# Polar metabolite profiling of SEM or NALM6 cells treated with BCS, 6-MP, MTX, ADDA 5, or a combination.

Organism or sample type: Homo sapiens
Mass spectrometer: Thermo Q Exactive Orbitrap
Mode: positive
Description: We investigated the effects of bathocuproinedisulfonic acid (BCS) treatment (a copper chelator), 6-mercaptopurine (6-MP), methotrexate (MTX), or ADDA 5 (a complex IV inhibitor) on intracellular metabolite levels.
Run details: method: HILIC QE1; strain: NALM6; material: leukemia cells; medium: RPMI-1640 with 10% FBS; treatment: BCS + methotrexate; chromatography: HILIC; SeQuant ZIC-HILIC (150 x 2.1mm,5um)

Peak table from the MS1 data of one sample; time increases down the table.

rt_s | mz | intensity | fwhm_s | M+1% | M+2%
144 | 256.175 | 7.7e5 | 14 | - | -
144 | 355.172 | 7.2e5 | 6 | - | -
144 | 315.010 | 4.1e5 | 14 | - | -
146 | 179.092 | 6.8e5 | 19 | - | -
148 | 72.068 | 3.6e5 | 13 | - | -
148 | 137.082 | 3.2e5 | 13 | - | -
148 | 113.071 | 2.2e5 | 13 | - | -
149 | 163.098 | 7.1e5 | 10 | - | -
149 | 82.052 | 5.7e5 | 11 | - | -
149 | 124.049 | 3.4e5 | 14 | - | -
149 | 122.071 | 2.6e5 | 11 | - | -
149 | 681.483 | 2.0e5 | 14 | - | -
151 | 404.030 | 9.4e5 | 11 | - | -
151 | 358.367 | 9.2e5 | 61 | - | -
151 | 813.618 | 9.1e5 | 16 | - | -
151 | 179.081 | 8.3e5 | 11 | - | -
151 | 174.149 | 6.2e5 | 13 | - | -
151 | 830.567 | 6.2e5 | 11 | - | -
151 | 813.682 | 6.0e5 | 16 | - | -
151 | 261.087 | 6.0e5 | 10 | - | -
151 | 311.087 | 5.5e5 | 21 | - | -
151 | 366.066 | 5.4e5 | 14 | - | -
151 | 264.098 | 5.2e5 | 14 | - | -
151 | 233.092 | 5.1e5 | 21 | - | -
151 | 232.108 | 4.6e5 | 22 | - | -
151 | 193.060 | 4.0e5 | 46 | - | -
151 | 211.107 | 3.5e5 | 40 | - | -
151 | 260.064 | 3.0e5 | 11 | - | -
151 | 81.394 | 2.9e5 | 13 | - | -
151 | 247.119 | 2.7e5 | 14 | - | -
151 | 240.152 | 2.7e5 | 14 | - | -
151 | 90.066 | 2.6e5 | 8 | - | -
151 | 286.097 | 2.5e5 | 13 | - | -
151 | 409.030 | 2.5e5 | 14 | - | -
151 | 364.114 | 2.4e5 | 8 | - | -
151 | 690.542 | 2.4e5 | 10 | - | -
151 | 202.086 | 2.2e5 | 8 | - | -
151 | 148.087 | 2.2e5 | 26 | - | -
151 | 89.842 | 2.1e5 | 11 | - | -
151 | 87.623 | 1.8e5 | 11 | - | -
152 | 299.003 | 4.5e5 | 16 | - | -
152 | 395.054 | 4.3e5 | 14 | - | -
152 | 164.082 | 3.0e5 | 16 | - | -
152 | 366.051 | 2.7e5 | 6 | - | -
152 | 664.455 | 2.5e5 | 19 | - | -
152 | 414.006 | 1.7e5 | 19 | - | -
154 | 176.081 | 7.8e5 | 11 | - | -
154 | 249.087 | 7.0e5 | 11 | - | -
154 | 413.126 | 6.1e5 | 8 | - | -
154 | 170.117 | 6.1e5 | 29 | - | -
154 | 548.061 | 5.9e5 | 30 | - | -
154 | 181.097 | 5.6e5 | 11 | - | -
154 | 212.149 | 5.0e5 | 14 | - | -
154 | 119.060 | 4.7e5 | 21 | - | -
154 | 191.081 | 4.5e5 | 13 | - | -
154 | 240.180 | 4.4e5 | 11 | - | -
154 | 300.289 | 4.1e5 | 11 | - | -
154 | 220.108 | 4.0e5 | 30 | - | -
154 | 283.078 | 3.9e5 | 11 | - | -
154 | 394.070 | 3.9e5 | 11 | - | -
154 | 208.015 | 3.8e5 | 10 | - | -
154 | 413.166 | 3.8e5 | 10 | - | -
154 | 142.122 | 3.5e5 | 24 | - | -
154 | 537.191 | 3.5e5 | 11 | - | -
154 | 330.054 | 2.9e5 | 11 | - | -
154 | 330.336 | 2.8e5 | 57 | - | -
154 | 226.082 | 2.4e5 | 13 | - | -
154 | 494.086 | 2.4e5 | 16 | - | -
154 | 116.070 | 2.4e5 | 14 | - | -
154 | 140.034 | 2.1e5 | 14 | - | -
154 | 158.096 | 1.9e5 | 19 | - | -
156 | 221.091 | 9.5e5 | 16 | - | -
156 | 208.108 | 8.6e5 | 18 | - | -
156 | 135.055 | 8.1e5 | 18 | - | -
156 | 478.091 | 7.9e5 | 11 | - | -
156 | 393.069 | 7.3e5 | 8 | - | -
156 | 333.155 | 7.1e5 | 11 | - | -
156 | 271.055 | 7.0e5 | 13 | - | -
156 | 310.110 | 6.7e5 | 49 | - | -
156 | 236.103 | 6.3e5 | 30 | - | -
156 | 322.103 | 6.1e5 | 11 | - | -
156 | 309.108 | 5.9e5 | 27 | - | -
156 | 203.062 | 5.4e5 | 53 | - | -
156 | 193.077 | 5.2e5 | 14 | - | -
156 | 261.048 | 5.2e5 | 21 | - | -
156 | 221.055 | 5.1e5 | 10 | - | -
156 | 343.077 | 5.0e5 | 19 | - | -
156 | 294.115 | 4.9e5 | 10 | - | -
156 | 178.061 | 4.8e5 | 14 | - | -
156 | 222.087 | 4.8e5 | 18 | - | -
156 | 238.118 | 4.5e5 | 35 | - | -
156 | 172.133 | 4.4e5 | 43 | - | -
156 | 274.274 | 4.1e5 | 16 | - | -
156 | 152.070 | 4.0e5 | 11 | - | -
156 | 108.068 | 3.8e5 | 14 | - | -
156 | 217.108 | 3.7e5 | 14 | - | -
156 | 408.140 | 3.5e5 | 18 | - | -
156 | 150.068 | 3.5e5 | 13 | - | -
156 | 445.177 | 3.5e5 | 68 | - | -
156 | 238.064 | 3.4e5 | 10 | - | -
